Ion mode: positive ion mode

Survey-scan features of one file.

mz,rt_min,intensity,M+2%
407.756,3.13,5.1e3,-
410.230,3.13,3.7e3,-
551.797,3.13,3.6e3,-
524.630,3.14,1.1e4,-
721.010,3.14,5.2e3,-
282.907,3.14,3.7e3,-
726.336,3.14,1.4e4,-
436.406,3.14,8.0e3,-
554.742,3.14,6.6e3,-
554.491,3.14,5.6e3,-
696.438,3.14,5.5e3,-
436.607,3.14,5.0e3,-
541.008,3.14,4.2e3,-
713.424,3.14,4.2e3,-
541.763,3.14,3.9e3,-
545.003,3.15,2.5e4,-
273.166,3.15,1.5e4,-
436.206,3.15,7.2e3,-
716.380,3.15,4.3e3,-
301.073,3.15,4.2e3,-
739.323,3.15,4.2e3,-
701.384,3.15,3.7e3,-
513.532,3.15,3.7e3,-
450.507,3.15,1.5e4,-
260.185,3.15,9.4e3,-
600.001,3.16,2.3e4,-
450.256,3.16,1.7e4,-
368.215,3.16,1.1e4,-
217.107,3.16,8.6e3,-
460.246,3.16,6.2e3,-
459.737,3.16,5.2e3,-
173.079,3.16,4.8e3,-
445.751,3.16,4.5e3,-
840.441,3.16,4.4e3,-
451.001,3.16,4.0e3,-
612.980,3.16,3.8e3,-
573.310,3.16,3.8e3,-
591.810,3.16,3.6e3,-
383.167,3.16,1.9e4,-
459.990,3.16,6.2e3,-
